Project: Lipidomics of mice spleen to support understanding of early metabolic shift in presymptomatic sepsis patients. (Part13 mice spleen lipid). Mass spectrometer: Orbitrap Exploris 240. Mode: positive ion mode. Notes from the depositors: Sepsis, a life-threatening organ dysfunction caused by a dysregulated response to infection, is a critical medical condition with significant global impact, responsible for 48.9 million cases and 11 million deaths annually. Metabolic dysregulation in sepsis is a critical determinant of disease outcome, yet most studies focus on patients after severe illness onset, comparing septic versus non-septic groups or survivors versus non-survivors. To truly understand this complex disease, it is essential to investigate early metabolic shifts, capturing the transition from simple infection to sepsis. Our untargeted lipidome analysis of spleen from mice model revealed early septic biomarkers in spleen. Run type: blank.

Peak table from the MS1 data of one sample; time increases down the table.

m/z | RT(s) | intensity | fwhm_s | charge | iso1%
703.413 | 816 | 7.4e4 | 20 | - | -
436.400 | 816 | 6.8e4 | 6 | - | -
688.521 | 816 | 6.8e4 | 8 | - | -
225.043 | 816 | 6.2e4 | 3 | - | -
578.437 | 816 | 5.7e4 | 4 | - | -
941.704 | 817 | 1.4e5 | 12 | - | -
694.522 | 817 | 1.1e5 | 11 | 2 | 60
554.426 | 817 | 9.4e4 | 9 | - | -
686.504 | 817 | 6.6e4 | 5 | - | -
521.829 | 817 | 6.3e4 | 7 | - | -
1188.359 | 818 | 1.9e5 | 5 | 1 | 84
629.196 | 818 | 1.5e5 | 170 | - | -
774.565 | 818 | 1.3e5 | 9 | - | -
549.416 | 818 | 1.2e5 | 9 | - | -
1187.354 | 818 | 1.1e5 | 3 | - | -
766.580 | 818 | 9.4e4 | 13 | - | -
759.901 | 818 | 8.8e4 | 73 | - | -
226.891 | 818 | 8.5e4 | 14 | - | -
1040.631 | 818 | 8.3e4 | 34 | - | -
734.529 | 818 | 8.2e4 | 7 | - | -
937.571 | 818 | 8.1e4 | 73 | - | -
675.511 | 818 | 7.7e4 | 6 | - | -
993.816 | 818 | 7.6e4 | 23 | - | -
703.509 | 818 | 7.5e4 | 5 | - | -
631.393 | 818 | 7.0e4 | 9 | - | -
717.440 | 818 | 6.8e4 | 7 | - | -
201.008 | 818 | 6.7e4 | 4 | - | -
406.121 | 818 | 6.6e4 | 84 | - | -
991.734 | 818 | 6.1e4 | 3 | - | -
510.400 | 818 | 5.8e4 | 9 | - | -
682.180 | 818 | 9.4e4 | 9 | - | -
803.251 | 818 | 8.8e4 | 5 | - | -
847.622 | 818 | 8.7e4 | 3 | - | -
701.193 | 818 | 8.5e4 | 4 | - | -
464.131 | 818 | 7.8e4 | 85 | - | -
469.296 | 818 | 7.7e4 | 38 | - | -
333.300 | 818 | 7.5e4 | 87 | - | -
491.309 | 818 | 7.4e4 | 8 | - | -
796.583 | 818 | 6.9e4 | 7 | - | -
579.361 | 818 | 5.9e4 | 7 | - | -
839.623 | 819 | 1.1e5 | 29 | - | -
724.042 | 819 | 9.1e4 | 12 | - | -
513.322 | 819 | 8.4e4 | 8 | - | -
573.359 | 819 | 7.3e4 | 5 | - | -
716.521 | 819 | 7.0e4 | 15 | - | -
477.302 | 819 | 6.8e4 | 3 | - | -
926.785 | 819 | 5.3e4 | 5 | - | -
591.496 | 820 | 1.4e5 | 8 | - | -
802.249 | 820 | 9.8e4 | 7 | - | -
869.649 | 820 | 9.3e4 | 5 | - | -
1216.750 | 820 | 9.2e4 | 11 | - | -
776.573 | 820 | 9.2e4 | 20 | - | -
538.539 | 820 | 9.0e4 | 27 | - | -
952.578 | 820 | 8.7e4 | 87 | - | -
690.500 | 820 | 8.5e4 | 6 | - | -
697.654 | 820 | 8.5e4 | 14 | - | -
425.914 | 820 | 8.4e4 | 79 | - | -
728.603 | 820 | 7.4e4 | 12 | - | -
1297.356 | 820 | 6.7e4 | 3 | - | -
815.285 | 820 | 2.0e5 | 3 | 1 | 75
543.842 | 820 | 1.1e5 | 20 | - | -
459.362 | 820 | 9.2e4 | 60 | - | -
309.227 | 820 | 8.4e4 | 40 | - | -
927.690 | 820 | 7.7e4 | 5 | - | -
281.052 | 820 | 7.3e4 | 11 | - | -
487.393 | 820 | 6.1e4 | 18 | - | -
604.791 | 820 | 6.1e4 | 8 | - | -
970.740 | 820 | 6.0e4 | 8 | - | -
732.447 | 821 | 7.6e4 | 9 | - | -
749.548 | 821 | 6.6e4 | 13 | - | -
686.555 | 821 | 6.5e4 | 5 | - | -
280.890 | 821 | 5.8e4 | 12 | - | -
798.598 | 821 | 5.5e4 | 3 | - | -
790.587 | 822 | 1.3e5 | 5 | - | -
222.112 | 822 | 9.7e4 | 27 | - | -
956.210 | 822 | 9.3e4 | 23 | - | -
687.506 | 822 | 5.7e4 | 7 | - | -
494.566 | 822 | 5.5e4 | 5 | - | -
573.441 | 822 | 5.4e4 | 10 | - | -
377.326 | 822 | 7.9e4 | 24 | - | -
1041.336 | 822 | 6.6e4 | 9 | - | -
588.552 | 822 | 5.0e4 | 3 | - | -
557.445 | 822 | 4.8e4 | 5 | - | -
985.252 | 823 | 1.0e5 | 5 | - | -
1001.287 | 823 | 8.0e4 | 16 | - | -
672.527 | 823 | 7.2e4 | 30 | - | -
1400.997 | 823 | 6.9e4 | 5 | - | -
856.635 | 823 | 6.4e4 | 5 | - | -
909.556 | 823 | 5.8e4 | 12 | - | -
522.597 | 824 | 1.1e5 | 32 | - | -
811.603 | 824 | 8.4e4 | 13 | - | -
789.576 | 824 | 6.9e4 | 14 | - | -
595.372 | 824 | 6.5e4 | 16 | - | -
529.414 | 824 | 5.1e4 | 7 | - | -
832.606 | 824 | 1.1e5 | 9 | - | -
894.999 | 824 | 6.9e4 | 9 | - | -
746.560 | 824 | 6.1e4 | 12 | - | -
551.345 | 824 | 5.9e4 | 13 | - | -
653.408 | 824 | 5.8e4 | 7 | - | -
772.568 | 825 | 7.3e4 | 6 | - | -
736.475 | 825 | 6.3e4 | 8 | - | -
628.465 | 825 | 5.9e4 | 7 | - | -
241.204 | 825 | 5.6e4 | 7 | - | -
933.691 | 825 | 5.4e4 | 5 | - | -
593.443 | 825 | 5.2e4 | 5 | - | -
485.387 | 825 | 4.9e4 | 3 | - | -
698.593 | 826 | 1.2e5 | 10 | - | -
725.537 | 826 | 9.5e4 | 7 | - | -
792.573 | 826 | 6.2e4 | 7 | - | -
584.359 | 826 | 4.9e4 | 5 | - | -
836.620 | 826 | 8.9e4 | 5 | - | -
835.620 | 826 | 7.9e4 | 5 | - | -
587.868 | 826 | 7.7e4 | 20 | - | -
236.168 | 826 | 7.5e4 | 14 | - | -
985.232 | 826 | 7.3e4 | 69 | - | -
779.584 | 826 | 7.2e4 | 15 | - | -
746.259 | 826 | 5.0e4 | 9 | - | -
803.589 | 827 | 1.3e5 | 9 | - | -
730.534 | 827 | 8.4e4 | 14 | - | -
612.185 | 827 | 7.7e4 | 27 | - | -
754.657 | 827 | 7.2e4 | 20 | - | -
703.545 | 827 | 7.2e4 | 30 | - | -
837.289 | 827 | 7.0e4 | 5 | - | -
788.579 | 827 | 6.5e4 | 5 | - | -
298.082 | 827 | 5.9e4 | 16 | - | -
291.253 | 827 | 4.9e4 | 5 | - | -
413.266 | 827 | 4.8e4 | 5 | - | -
436.400 | 828 | 5.6e4 | 24 | - | -
730.352 | 828 | 1.8e5 | 4 | - | -
787.075 | 828 | 7.2e4 | 5 | - | -
380.337 | 828 | 6.9e4 | 35 | - | -
699.596 | 828 | 6.8e4 | 24 | - | -
1021.847 | 828 | 6.0e4 | 5 | - | -
806.594 | 828 | 5.9e4 | 5 | - | -
340.394 | 828 | 5.1e4 | 5 | - | -
820.600 | 829 | 1.0e5 | 13 | - | -
201.008 | 829 | 7.1e4 | 13 | - | -
924.272 | 829 | 6.4e4 | 5 | - | -
636.555 | 829 | 6.0e4 | 10 | - | -
953.044 | 829 | 4.9e4 | 7 | - | -
703.509 | 829 | 4.9e4 | 5 | - | -
955.706 | 830 | 9.9e4 | 15 | - | -
453.344 | 830 | 7.6e4 | 79 | - | -
745.549 | 830 | 7.1e4 | 6 | - | -
609.882 | 830 | 5.0e4 | 7 | - | -
736.456 | 830 | 9.7e4 | 30 | - | -
701.861 | 830 | 8.7e4 | 13 | - | -
535.335 | 830 | 8.7e4 | 15 | - | -
1101.816 | 830 | 6.5e4 | 3 | - | -
225.043 | 830 | 6.4e4 | 25 | - | -
615.488 | 830 | 6.3e4 | 76 | - | -
1279.408 | 830 | 5.4e4 | 4 | - | -
964.581 | 830 | 5.1e4 | 8 | - | -
1006.721 | 831 | 8.4e4 | 85 | - | -
733.548 | 831 | 7.1e4 | 8 | - | -
742.619 | 831 | 6.9e4 | 20 | - | -
584.438 | 831 | 6.7e4 | 15 | - | -
821.111 | 831 | 6.6e4 | 5 | - | -
875.651 | 831 | 6.3e4 | 15 | - | -
840.623 | 831 | 6.0e4 | 9 | - | -
753.563 | 832 | 8.7e4 | 17 | - | -
848.628 | 832 | 6.3e4 | 11 | - | -
981.596 | 832 | 5.6e4 | 11 | - | -
832.240 | 832 | 5.4e4 | 9 | - | -
783.575 | 832 | 7.2e4 | 5 | - | -
794.583 | 832 | 7.2e4 | 6 | - | -
852.251 | 832 | 7.1e4 | 3 | - | -
856.305 | 832 | 7.0e4 | 12 | - | -
927.727 | 832 | 7.0e4 | 5 | - | -
812.697 | 832 | 6.9e4 | 8 | - | -
636.479 | 832 | 6.9e4 | 11 | - | -
672.241 | 832 | 5.7e4 | 21 | - | -
705.213 | 832 | 5.6e4 | 19 | - | -
943.700 | 832 | 5.6e4 | 4 | - | -
950.802 | 833 | 2.2e5 | 5 | 1 | 56
922.770 | 833 | 1.7e5 | 9 | 1 | 64
633.507 | 833 | 1.1e5 | 9 | 1 | 50
978.833 | 833 | 9.7e4 | 9 | 1 | 74
521.829 | 833 | 8.1e4 | 13 | - | -
955.758 | 833 | 7.2e4 | 6 | - | -
656.582 | 833 | 7.2e4 | 24 | - | -
469.393 | 833 | 6.5e4 | 33 | - | -
424.897 | 833 | 6.3e4 | 8 | - | -
817.942 | 833 | 6.2e4 | 9 | - | -
728.602 | 833 | 5.5e4 | 15 | - | -
494.441 | 833 | 5.2e4 | 7 | - | -
756.634 | 834 | 1.6e5 | 10 | 1 | 50
649.481 | 834 | 7.7e4 | 9 | - | -
941.703 | 834 | 7.7e4 | 9 | - | -
477.302 | 834 | 7.4e4 | 5 | - | -
1006.864 | 834 | 7.1e4 | 5 | - | -
224.956 | 834 | 6.6e4 | 81 | - | -
497.424 | 834 | 5.7e4 | 13 | - | -
628.551 | 834 | 2.0e5 | 13 | 1 | 44
687.444 | 834 | 1.5e5 | 50 | - | -
847.621 | 834 | 8.8e4 | 10 | - | -
615.455 | 834 | 7.9e4 | 6 | - | -
681.845 | 834 | 7.5e4 | 16 | - | -
803.589 | 834 | 7.2e4 | 7 | - | -
1400.997 | 834 | 7.1e4 | 23 | - | -
996.604 | 834 | 7.0e4 | 77 | - | -
784.666 | 834 | 6.2e4 | 12 | - | -
659.481 | 834 | 6.1e4 | 5 | - | -
685.617 | 834 | 4.9e4 | 5 | - | -
779.245 | 835 | 1.0e5 | 7 | - | -
796.085 | 835 | 9.0e4 | 5 | - | -
559.517 | 835 | 8.4e4 | 43 | - | -
557.348 | 835 | 7.7e4 | 30 | - | -
1281.313 | 835 | 7.2e4 | 5 | - | -
662.498 | 835 | 7.1e4 | 7 | - | -
1021.846 | 835 | 5.7e4 | 5 | - | -
550.629 | 836 | 9.6e4 | 48 | - | -
740.640 | 836 | 8.9e4 | 25 | - | -
875.651 | 836 | 8.8e4 | 12 | - | -
695.021 | 836 | 7.6e4 | 17 | - | -
780.570 | 836 | 7.2e4 | 13 | - | -
601.472 | 836 | 5.2e4 | 14 | - | -
702.413 | 836 | 2.2e5 | 52 | - | -
752.564 | 836 | 1.7e5 | 53 | - | -
491.309 | 836 | 7.5e4 | 23 | - | -
725.533 | 836 | 6.8e4 | 3 | - | -
828.609 | 836 | 6.7e4 | 7 | - | -
628.464 | 836 | 5.5e4 | 46 | - | -
256.300 | 836 | 5.5e4 | 4 | - | -
686.205 | 837 | 1.4e5 | 57 | - | -
1250.373 | 837 | 1.0e5 | 3 | - | -
728.495 | 837 | 9.9e4 | 47 | - | -
665.498 | 837 | 9.7e4 | 7 | - | -
1020.698 | 837 | 4.9e4 | 12 | - | -
661.248 | 837 | 4.8e4 | 5 | - | -
1262.378 | 838 | 1.2e5 | 5 | 1 | 112
626.236 | 838 | 1.0e5 | 59 | - | -
927.187 | 838 | 9.3e4 | 6 | - | -
785.577 | 838 | 9.1e4 | 9 | - | -
717.440 | 838 | 8.3e4 | 31 | - | -
782.582 | 838 | 8.0e4 | 7 | - | -
817.276 | 838 | 7.4e4 | 11 | - | -
604.790 | 838 | 7.1e4 | 6 | - | -
849.629 | 838 | 6.6e4 | 5 | - | -
653.408 | 838 | 6.2e4 | 13 | - | -
573.441 | 838 | 6.1e4 | 7 | - | -
652.412 | 838 | 5.9e4 | 27 | - | -
855.970 | 838 | 5.8e4 | 5 | - | -
568.348 | 838 | 5.6e4 | 7 | - | -
865.529 | 838 | 5.4e4 | 7 | - | -
636.556 | 838 | 5.2e4 | 11 | - | -
776.574 | 838 | 1.0e5 | 4 | - | -
760.555 | 838 | 9.6e4 | 9 | - | -
893.545 | 838 | 8.7e4 | 83 | - | -
714.587 | 838 | 6.3e4 | 21 | - | -
914.348 | 838 | 6.1e4 | 8 | - | -
578.437 | 838 | 5.6e4 | 11 | - | -
379.014 | 838 | 5.1e4 | 5 | - | -
933.693 | 838 | 4.9e4 | 7 | - | -
716.522 | 839 | 1.1e5 | 16 | - | -
690.500 | 839 | 9.1e4 | 15 | - | -
557.445 | 839 | 6.6e4 | 67 | - | -
391.284 | 839 | 5.8e4 | 69 | - | -
666.464 | 839 | 5.7e4 | 26 | - | -
519.139 | 839 | 5.0e4 | 5 | - | -
611.186 | 840 | 1.4e5 | 49 | - | -
643.151 | 840 | 6.7e4 | 11 | - | -
631.393 | 840 | 6.1e4 | 12 | - | -
637.468 | 840 | 5.1e4 | 11 | - | -
1056.277 | 840 | 1.6e5 | 5 | 1 | 105
1398.988 | 840 | 1.4e5 | 24 | - | -
1114.350 | 840 | 9.3e4 | 5 | - | -
355.070 | 840 | 8.7e4 | 69 | - | -
836.958 | 840 | 8.0e4 | 11 | - | -
730.534 | 840 | 7.5e4 | 12 | - | -
300.202 | 840 | 6.7e4 | 22 | - | -
565.855 | 841 | 1.0e5 | 22 | - | -
749.548 | 841 | 8.4e4 | 22 | - | -
776.473 | 841 | 8.0e4 | 51 | - | -
571.431 | 841 | 7.0e4 | 54 | - | -
291.253 | 841 | 5.4e4 | 9 | - | -
414.868 | 841 | 5.4e4 | 30 | - | -
788.578 | 841 | 6.8e4 | 6 | - | -
746.560 | 841 | 6.7e4 | 14 | - | -
953.582 | 841 | 6.4e4 | 8 | - | -
593.443 | 841 | 5.5e4 | 5 | - | -
817.944 | 841 | 5.5e4 | 8 | - | -
527.403 | 841 | 5.3e4 | 5 | - | -
726.625 | 842 | 1.0e5 | 31 | 1 | 46
681.845 | 842 | 1.0e5 | 11 | - | -
779.242 | 842 | 7.7e4 | 7 | - | -
573.360 | 842 | 6.5e4 | 12 | - | -
584.358 | 842 | 5.3e4 | 5 | - | -
663.168 | 842 | 4.9e4 | 6 | - | -
965.716 | 842 | 4.8e4 | 9 | - | -
795.581 | 843 | 8.0e4 | 7 | - | -
687.202 | 843 | 6.5e4 | 31 | - | -
731.579 | 843 | 6.1e4 | 5 | - | -
745.547 | 843 | 1.3e5 | 12 | - | -
1010.288 | 843 | 1.2e5 | 3 | 1 | 81
762.562 | 843 | 8.2e4 | 9 | - | -
775.565 | 843 | 7.9e4 | 8 | - | -
570.435 | 843 | 7.2e4 | 50 | - | -
369.429 | 843 | 7.0e4 | 162 | - | -
686.555 | 843 | 6.3e4 | 20 | - | -
201.008 | 843 | 4.9e4 | 5 | - | -
652.671 | 844 | 1.1e5 | 7 | - | -
711.522 | 844 | 7.7e4 | 14 | - | -
739.887 | 844 | 7.3e4 | 22 | - | -
729.497 | 844 | 6.4e4 | 12 | - | -
798.593 | 845 | 9.6e4 | 13 | - | -
818.594 | 845 | 6.5e4 | 6 | - | -
803.589 | 845 | 5.5e4 | 4 | - | -
251.185 | 845 | 5.3e4 | 39 | - | -
780.570 | 845 | 9.2e4 | 13 | - | -
334.915 | 845 | 6.0e4 | 56 | - | -
741.546 | 845 | 5.5e4 | 11 | - | -
551.346 | 845 | 5.0e4 | 12 | - | -
615.580 | 846 | 1.2e5 | 9 | 1 | 51
742.619 | 846 | 7.1e4 | 16 | - | -
226.891 | 846 | 6.5e4 | 65 | - | -
801.589 | 846 | 6.2e4 | 11 | - | -
447.118 | 846 | 5.1e4 | 8 | - | -
596.605 | 846 | 4.8e4 | 7 | - | -
721.506 | 847 | 1.9e5 | 24 | - | -
1399.993 | 847 | 1.5e5 | 26 | - | -
707.495 | 847 | 9.8e4 | 31 | - | -
817.277 | 847 | 7.2e4 | 15 | - | -
640.663 | 847 | 6.6e4 | 34 | - | -
568.348 | 847 | 6.1e4 | 49 | - | -
379.014 | 847 | 5.8e4 | 38 | - | -
496.385 | 847 | 5.0e4 | 7 | - | -
391.342 | 847 | 4.8e4 | 12 | - | -
769.676 | 847 | 7.8e4 | 10 | - | -
220.039 | 847 | 7.2e4 | 75 | - | -
797.581 | 847 | 6.8e4 | 15 | - | -
595.372 | 847 | 5.9e4 | 11 | - | -
851.253 | 848 | 6.0e4 | 13 | 1 | 73
549.918 | 848 | 5.6e4 | 15 | - | -
782.583 | 848 | 5.6e4 | 5 | - | -
682.180 | 849 | 8.8e4 | 43 | - | -
623.803 | 849 | 8.4e4 | 22 | - | -
587.868 | 849 | 7.9e4 | 17 | - | -
856.636 | 849 | 6.9e4 | 9 | - | -
291.253 | 849 | 6.6e4 | 5 | - | -
898.668 | 849 | 6.3e4 | 9 | - | -
955.705 | 849 | 6.0e4 | 52 | 2 | 125
591.496 | 849 | 5.6e4 | 30 | - | -
777.574 | 849 | 9.5e4 | 9 | - | -
298.083 | 849 | 6.1e4 | 54 | - | -
579.362 | 849 | 6.1e4 | 26 | - | -
760.058 | 849 | 5.9e4 | 6 | - | -
865.529 | 849 | 5.1e4 | 15 | - | -
585.444 | 849 | 5.0e4 | 4 | - | -
740.640 | 850 | 1.5e5 | 22 | 1 | 49
776.574 | 850 | 8.6e4 | 5 | - | -
779.245 | 850 | 8.0e4 | 23 | - | -
796.703 | 850 | 8.0e4 | 13 | - | -
554.426 | 850 | 7.3e4 | 67 | - | -
721.208 | 850 | 7.1e4 | 12 | - | -
797.708 | 850 | 6.9e4 | 4 | - | -
797.928 | 850 | 6.7e4 | 30 | - | -
725.534 | 850 | 6.5e4 | 7 | - | -
789.577 | 851 | 1.3e5 | 7 | - | -
733.547 | 851 | 9.9e4 | 9 | - | -
745.595 | 851 | 9.3e4 | 8 | - | -
703.413 | 851 | 8.5e4 | 20 | - | -
615.455 | 851 | 7.5e4 | 7 | - | -
856.305 | 851 | 7.3e4 | 24 | - | -
236.168 | 851 | 6.6e4 | 58 | - | -
588.553 | 851 | 6.3e4 | 30 | - | -
672.491 | 851 | 6.0e4 | 11 | - | -
674.504 | 851 | 5.8e4 | 7 | - | -
892.298 | 851 | 5.6e4 | 5 | - | -
728.602 | 851 | 5.3e4 | 6 | - | -
300.202 | 851 | 5.0e4 | 46 | - | -
888.304 | 851 | 1.9e5 | 4 | 1 | 78
662.497 | 851 | 1.1e5 | 5 | - | -
875.653 | 851 | 8.5e4 | 16 | - | -
654.332 | 851 | 7.5e4 | 57 | - | -
578.438 | 851 | 5.6e4 | 6 | - | -
811.603 | 852 | 8.5e4 | 19 | - | -
280.890 | 852 | 5.5e4 | 46 | - | -
909.556 | 852 | 5.4e4 | 44 | - | -
840.625 | 852 | 5.3e4 | 11 | - | -
798.595 | 853 | 8.4e4 | 13 | - | -
985.727 | 853 | 6.3e4 | 8 | - | -
413.266 | 853 | 6.1e4 | 46 | - | -
734.529 | 853 | 5.7e4 | 14 | - | -
310.009 | 853 | 5.6e4 | 48 | - | -
1350.427 | 853 | 2.2e5 | 5 | 1 | 133
508.545 | 853 | 9.2e4 | 3 | - | -
631.393 | 853 | 6.2e4 | 29 | - | -
609.882 | 853 | 5.8e4 | 24 | - | -
486.867 | 853 | 4.8e4 | 13 | - | -
1336.392 | 854 | 8.7e4 | 3 | 1 | 109
584.438 | 854 | 5.3e4 | 24 | - | -
228.232 | 854 | 5.1e4 | 7 | - | -
776.574 | 855 | 6.5e4 | 4 | - | -
573.360 | 855 | 6.3e4 | 10 | - | -
894.660 | 855 | 5.2e4 | 7 | - | -
695.022 | 855 | 6.7e4 | 47 | - | -
914.348 | 855 | 5.4e4 | 9 | - | -
898.668 | 856 | 5.2e4 | 7 | - | -
933.694 | 856 | 5.0e4 | 10 | - | -
